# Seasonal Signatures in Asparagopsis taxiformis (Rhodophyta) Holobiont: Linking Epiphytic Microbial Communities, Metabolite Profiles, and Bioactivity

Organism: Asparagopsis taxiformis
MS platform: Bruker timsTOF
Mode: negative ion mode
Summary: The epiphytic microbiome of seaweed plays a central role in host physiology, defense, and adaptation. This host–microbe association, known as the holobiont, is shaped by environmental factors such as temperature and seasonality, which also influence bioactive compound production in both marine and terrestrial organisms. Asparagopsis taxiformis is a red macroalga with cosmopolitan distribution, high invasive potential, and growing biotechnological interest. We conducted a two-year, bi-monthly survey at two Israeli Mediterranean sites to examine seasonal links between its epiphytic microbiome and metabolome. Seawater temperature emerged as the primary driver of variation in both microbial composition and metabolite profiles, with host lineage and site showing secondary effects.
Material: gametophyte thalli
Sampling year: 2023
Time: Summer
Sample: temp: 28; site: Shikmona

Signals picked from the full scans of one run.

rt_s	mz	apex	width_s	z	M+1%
336	441.677	2.1e3	5	-	-
336	504.679	2.1e3	30	-	-
336	558.604	1.5e3	21	-	-
337	566.595	5.5e3	15	-	-
337	560.601	5.2e3	19	-	-
337	442.678	5.2e3	8	-	-
337	836.465	5.0e3	6	-	-
337	440.680	3.6e3	8	-	-
337	502.643	3.4e3	23	-	-
337	476.721	3.4e3	26	-	-
337	834.467	3.2e3	6	-	-
337	840.461	2.5e3	8	-	-
337	494.653	2.4e3	9	-	-
337	472.837	2.4e3	7	-	-
337	512.684	2.4e3	31	-	-
337	437.681	2.2e3	5	-	-
337	599.616	2.0e3	5	-	-
337	480.716	1.8e3	19	-	-
337	597.615	1.8e3	7	-	-
337	438.684	1.6e3	19	-	-
337	226.874	1.5e3	18	-	-
338	357.993	6.0e3	8	-	-
338	359.991	5.5e3	8	-	-
338	398.751	4.7e3	12	-	-
338	562.685	2.4e3	19	-	-
338	282.844	2.3e3	22	-	-
338	510.686	1.8e3	22	-	-
338	514.681	1.8e3	34	-	-
338	556.691	1.6e3	12	-	-
338	518.673	1.6e3	33	-	-
340	496.729	4.3e3	21	-	-
340	498.727	3.0e3	21	-	-
340	546.636	2.2e3	9	-	-
340	250.754	1.2e3	13	-	-
341	840.361	5.4e3	8	-	-
341	836.365	5.3e3	8	-	-
341	882.352	4.5e3	11	-	-
341	888.347	4.0e3	12	-	-
341	494.731	3.6e3	24	-	-
341	834.368	3.2e3	6	-	-
341	504.598	2.7e3	9	-	-
341	842.358	2.6e3	6	-	-
341	544.639	2.3e3	6	-	-
341	562.801	2.0e3	7	-	-
341	618.509	1.8e3	8	-	-
341	333.207	1.6e3	8	-	-
341	546.672	1.4e3	13	-	-
341	162.901	1.4e3	46	-	-
343	402.706	5.9e3	11	-	-
343	338.852	5.1e3	7	-	-
343	334.856	4.8e3	7	-	-
343	547.617	4.5e3	8	-	-
343	239.129	4.4e3	8	-	-
343	553.611	4.3e3	8	-	-
343	494.690	3.9e3	7	-	-
343	195.139	3.7e3	7	-	-
343	385.767	2.7e3	7	-	-
343	307.839	2.4e3	7	-	-
343	465.693	2.2e3	7	-	-
343	238.754	2.0e3	42	-	-
343	698.502	1.7e3	11	-	-
343	144.965	1.6e3	86	-	-
343	252.752	1.6e3	8	-	-
343	595.605	1.5e3	9	-	-
343	138.875	1.3e3	16	-	-
343	321.763	1.2e3	12	-	-
344	404.704	5.0e3	10	-	-
344	400.707	2.8e3	11	-	-
344	292.846	1.8e3	88	-	-
344	610.720	1.7e3	7	-	-
344	422.711	1.4e3	7	-	-
344	548.668	1.4e3	13	-	-
346	720.521	5.4e3	11	-	-
346	716.525	4.9e3	11	-	-
346	456.756	4.1e3	8	-	-
346	588.598	3.5e3	8	-	-
346	512.667	3.4e3	7	-	-
346	586.600	3.1e3	10	-	-
346	534.773	2.4e3	7	-	-
346	528.676	1.7e3	8	-	-
346	412.685	1.5e3	18	-	-
348	388.749	6.4e3	8	-	-
348	390.747	6.2e3	8	-	-
348	552.833	5.0e3	11	-	-
348	554.831	4.4e3	12	-	-
348	510.669	4.0e3	8	-	-
348	598.602	3.8e3	12	-	-
348	508.671	2.9e3	7	-	-
348	386.751	2.6e3	7	-	-
348	722.513	2.5e3	17	-	-
348	672.634	2.0e3	7	-	-
348	634.589	2.0e3	11	-	-
348	600.596	1.9e3	10	-	-
348	514.663	1.7e3	7	-	-
348	556.828	1.6e3	8	-	-
348	620.603	1.6e3	17	-	-
348	724.503	1.5e3	9	-	-
349	448.825	4.4e3	8	-	-
349	446.827	4.0e3	8	-	-
349	630.692	2.9e3	7	-	-
349	628.695	2.8e3	10	-	-
349	472.654	2.6e3	9	-	-
349	626.698	2.6e3	10	-	-
349	616.592	2.6e3	15	-	-
349	431.048	2.4e3	8	-	-
349	604.592	2.3e3	17	-	-
349	602.595	2.2e3	14	-	-
349	618.591	1.8e3	33	-	-
349	284.741	1.7e3	35	-	-
349	660.600	1.6e3	10	-	-
349	686.507	1.5e3	7	-	-
351	664.496	4.2e3	14	-	-
351	928.341	4.0e3	9	-	-
351	286.739	3.4e3	38	-	-
351	936.334	3.3e3	9	-	-
351	666.494	3.2e3	15	-	-
351	494.641	2.8e3	9	-	-
351	246.826	2.7e3	14	-	-
351	684.507	2.4e3	8	-	-
351	682.509	2.4e3	9	-	-
351	424.672	2.3e3	10	-	-
351	662.497	2.3e3	15	-	-
351	614.594	2.1e3	9	-	-
351	338.752	2.0e3	30	-	-
351	288.738	1.8e3	23	-	-
351	668.493	1.7e3	10	-	-
351	662.600	1.5e3	6	-	-
351	622.600	1.5e3	18	-	-
351	161.100	1.4e3	8	-	-
352	244.828	5.1e3	11	-	-
352	242.830	2.8e3	20	-	-
352	702.528	2.6e3	8	-	-
352	340.751	2.6e3	61	-	-
352	380.715	2.3e3	11	-	-
352	384.740	1.9e3	7	-	-
352	630.610	1.8e3	7	-	-
354	221.956	3.3e3	5	-	-
354	223.954	2.9e3	6	-	-
354	582.626	2.7e3	8	-	-
354	584.624	2.0e3	10	-	-
354	700.530	2.0e3	5	-	-
354	704.526	1.8e3	7	-	-
354	632.606	1.8e3	8	-	-
354	332.839	1.4e3	24	-	-
354	698.520	1.3e3	12	-	-
355	626.651	2.1e3	52	-	-
355	312.823	2.0e3	38	-	-
355	520.746	1.8e3	5	-	-
355	442.743	1.8e3	24	-	-
355	342.847	1.6e3	4	-	-
356	500.748	5.4e3	8	-	-
356	502.781	4.3e3	8	-	-
356	576.596	4.1e3	9	-	-
356	582.591	4.0e3	6	-	-
356	504.779	3.9e3	8	-	-
356	514.647	3.0e3	9	-	-
356	340.849	2.7e3	5	-	-
356	516.645	2.4e3	11	2	94
356	418.823	2.4e3	6	-	-
356	519.144	2.1e3	5	-	-
356	636.599	2.1e3	18	-	-
356	504.680	1.6e3	4	-	-
356	518.748	1.5e3	7	-	-
356	506.777	1.5e3	6	-	-
356	440.744	1.4e3	11	-	-
356	500.782	1.4e3	4	-	-
357	498.750	5.7e3	8	-	-
357	652.599	2.8e3	10	-	-
357	496.753	2.3e3	6	-	-
357	600.498	2.2e3	4	-	-
357	582.726	2.0e3	4	-	-
357	502.745	1.9e3	9	-	-
357	420.819	1.4e3	4	-	-
358	650.600	4.0e3	10	-	-
358	494.813	3.7e3	6	-	-
358	646.602	2.5e3	20	-	-
358	524.683	2.1e3	6	-	-
358	550.681	1.9e3	25	-	-
358	492.816	1.9e3	5	-	-
358	480.772	1.6e3	4	-	-
358	600.613	1.5e3	4	-	-
358	644.602	1.2e3	13	-	-
358	418.761	1.2e3	6	-	-
359	648.601	3.7e3	19	-	-
359	552.679	2.8e3	32	-	-
359	554.677	2.6e3	49	-	-
359	628.582	2.2e3	25	-	-
359	496.812	2.2e3	5	-	-
359	526.680	1.8e3	9	-	-
359	362.752	1.7e3	10	-	-
359	634.603	1.7e3	9	-	-
359	472.753	1.5e3	6	-	-
359	470.754	1.5e3	5	-	-
359	696.586	1.4e3	5	-	-
359	602.612	1.4e3	6	-	-
359	335.223	1.3e3	10	-	-
360	420.659	2.8e3	40	-	-
360	244.906	2.0e3	95	-	-
360	167.108	1.9e3	4	-	-
360	604.660	1.6e3	9	-	-
360	726.528	1.3e3	4	-	-
360	288.887	1.1e3	5	-	-
361	768.424	2.1e3	9	-	-
361	670.623	1.9e3	25	-	-
361	126.922	1.8e3	10	-	-
361	140.938	1.8e3	6	-	-
361	772.419	1.7e3	7	-	-
361	602.661	1.3e3	9	-	-
362	296.760	4.3e3	138	-	-
362	418.662	3.2e3	36	-	-
362	626.582	2.8e3	12	-	-
362	448.843	2.3e3	8	-	-
362	770.421	2.2e3	8	-	-
362	450.841	2.1e3	12	-	-
362	360.755	1.7e3	11	-	-
362	416.664	1.5e3	18	-	-
362	482.673	1.1e3	7	-	-
363	542.694	3.4e3	7	-	-
363	255.160	3.1e3	10	-	-
363	712.529	2.2e3	18	-	-
363	642.629	2.1e3	7	-	-
363	624.583	2.1e3	11	-	-
363	658.658	2.1e3	6	-	-
363	668.626	2.0e3	31	-	-
363	124.924	1.9e3	6	-	-
363	544.692	1.8e3	6	-	-
363	760.533	1.4e3	7	-	-
363	642.597	1.4e3	25	-	-
365	756.539	4.5e3	9	-	-
365	758.536	3.1e3	12	-	-
365	714.528	3.1e3	17	-	-
365	720.500	2.4e3	19	-	-
365	512.667	2.3e3	5	-	-
365	562.586	2.2e3	10	-	-
365	508.670	2.2e3	12	-	-
365	394.850	1.8e3	70	-	-
365	560.586	1.6e3	20	-	-
365	802.526	1.6e3	5	-	-
365	594.686	1.4e3	7	-	-
366	418.718	5.0e3	7	-	-
366	600.580	3.5e3	13	-	-
366	602.578	3.4e3	14	-	-
366	754.541	3.2e3	13	-	-
366	722.498	2.5e3	25	-	-
366	598.584	2.2e3	13	-	-
366	600.665	1.8e3	12	-	-
366	702.512	1.8e3	7	-	-
366	672.624	1.8e3	19	-	-
366	566.631	1.7e3	5	-	-
366	724.493	1.2e3	6	-	-
366	710.531	1.2e3	11	-	-
367	638.513	4.3e3	8	-	-
367	700.511	2.9e3	9	-	-
367	636.515	2.4e3	7	-	-
367	218.931	2.2e3	5	-	-
367	604.578	1.9e3	6	-	-
367	209.155	1.4e3	6	-	-
368	682.508	4.9e3	5	-	-
368	211.170	3.7e3	5	-	-
368	298.920	3.0e3	9	-	-
368	624.653	2.9e3	38	-	-
368	622.656	2.7e3	21	-	-
368	730.489	2.7e3	7	-	-
368	728.492	2.4e3	9	-	-
368	726.493	1.9e3	7	-	-
368	558.673	1.5e3	22	-	-
368	394.823	1.4e3	15	-	-
370	524.666	4.8e3	10	-	-
370	300.918	3.5e3	6	-	-
370	780.575	3.2e3	6	-	-
370	688.499	3.1e3	8	-	-
370	778.577	2.8e3	6	-	-
370	666.577	2.7e3	5	-	-
370	782.573	2.2e3	6	-	-
370	748.499	2.2e3	7	-	-
370	614.715	2.1e3	20	-	-
370	746.502	1.9e3	7	-	-
370	732.938	1.9e3	12	-	-
371	558.607	2.8e3	8	-	-
371	696.506	2.7e3	9	-	-
371	694.504	2.7e3	7	-	-
371	282.956	2.6e3	8	-	-
371	612.717	1.7e3	24	-	-
371	580.647	1.6e3	7	-	-
371	616.712	1.6e3	18	-	-
371	568.507	1.5e3	7	-	-
373	538.702	6.4e3	8	-	-
373	530.712	5.3e3	7	-	-
373	254.831	4.9e3	7	-	-
373	572.502	4.9e3	9	-	-
373	250.835	4.8e3	7	-	-
373	574.500	4.4e3	9	-	-
373	412.770	4.2e3	7	-	-
373	554.613	4.1e3	7	-	-
373	410.774	4.1e3	8	-	-
373	556.611	3.8e3	8	-	-
373	141.017	3.8e3	117	-	-
373	570.505	3.6e3	9	-	-
373	438.768	3.6e3	7	-	-
373	440.766	3.5e3	7	-	-
373	602.594	2.7e3	8	-	-
373	470.690	2.5e3	7	-	-
373	604.594	2.3e3	8	-	-
373	414.766	2.0e3	8	-	-
373	500.720	2.0e3	7	-	-
373	144.965	1.9e3	146	-	-
373	730.542	1.9e3	7	-	-
373	412.685	1.7e3	16	-	-
373	502.717	1.6e3	7	-	-
373	560.601	1.5e3	11	-	-
375	206.155	5.2e3	8	-	-
375	634.585	4.6e3	9	-	-
375	764.443	4.4e3	15	-	-
375	590.597	4.3e3	31	-	-
375	766.440	4.2e3	16	-	-
375	762.444	3.0e3	12	-	-
375	768.439	2.7e3	19	-	-
375	728.543	2.5e3	10	-	-
375	726.546	2.2e3	7	-	-
375	540.679	1.9e3	10	-	-
375	650.616	1.6e3	13	-	-
375	318.742	1.5e3	9	-	-
376	632.587	5.6e3	18	-	-
376	197.118	4.9e3	6	-	-
376	642.558	2.6e3	8	-	-
376	644.554	2.6e3	6	-	-
376	636.586	2.4e3	6	-	-
376	644.644	2.3e3	6	-	-
376	510.684	1.7e3	22	-	-
376	640.563	1.5e3	11	-	-
376	648.635	1.4e3	5	-	-
376	760.444	1.3e3	8	-	-
378	630.744	5.5e3	12	-	-
378	634.739	5.4e3	12	-	-
378	292.192	5.0e3	6	-	-
378	542.731	4.0e3	7	-	-
378	352.212	3.5e3	6	-	-
378	508.659	2.4e3	6	-	-
378	540.733	2.2e3	14	-	-
378	544.729	2.1e3	11	-	-
378	620.659	1.7e3	16	-	-
378	628.745	1.7e3	11	-	-
379	592.608	5.0e3	31	-	-
379	328.880	2.3e3	91	-	-
379	506.660	2.2e3	9	-	-
379	426.683	2.2e3	4	-	-
379	640.596	2.1e3	57	-	-
379	512.684	2.0e3	38	-	-
379	428.681	1.7e3	4	-	-
379	255.233	1.5e3	64	-	-
379	538.663	1.5e3	9	-	-
380	594.608	5.9e3	25	-	-
380	642.509	3.2e3	7	-	-
380	722.434	3.2e3	4	-	-
380	724.432	2.9e3	4	-	-
380	310.839	2.5e3	9	-	-
380	582.672	2.1e3	8	-	-
380	644.507	2.1e3	6	-	-
380	250.754	1.7e3	24	-	-
380	252.752	1.5e3	29	-	-
380	284.738	1.1e3	11	-	-
381	239.060	3.9e3	7	-	-
381	312.915	3.5e3	122	-	-
381	520.756	3.4e3	10	-	-
381	518.758	3.3e3	10	-	-
381	668.590	3.0e3	8	-	-
381	664.595	3.0e3	10	-	-
381	662.599	2.6e3	8	-	-
381	622.559	2.2e3	7	-	-
381	670.589	1.9e3	5	-	-
381	624.559	1.8e3	4	-	-
381	678.617	1.7e3	8	-	-
381	522.754	1.7e3	4	-	-
381	660.602	1.5e3	9	-	-
381	580.673	1.4e3	9	-	-
381	584.669	1.4e3	8	-	-
382	750.428	4.9e3	14	-	-
382	901.375	4.5e3	5	-	-
382	666.593	4.1e3	8	-	-
382	899.375	4.0e3	5	-	-
382	903.371	3.2e3	5	-	-
382	546.789	2.4e3	4	-	-
382	544.791	2.2e3	5	-	-
382	468.676	2.1e3	46	-	-
382	620.561	2.1e3	5	-	-
382	350.870	1.9e3	92	-	-
382	897.377	1.9e3	4	-	-
382	706.625	1.8e3	4	-	-
382	704.628	1.8e3	4	-	-
382	676.614	1.7e3	8	-	-
382	540.663	1.5e3	13	-	-
382	520.672	1.4e3	16	-	-
382	160.922	1.3e3	14	-	-
382	450.723	1.2e3	5	-	-
382	614.698	1.2e3	9	-	-
383	756.423	5.3e3	15	-	-
383	776.408	5.3e3	7	-	-
383	494.673	5.3e3	38	-	-
383	723.511	4.7e3	6	1	46
383	778.407	4.6e3	7	-	-
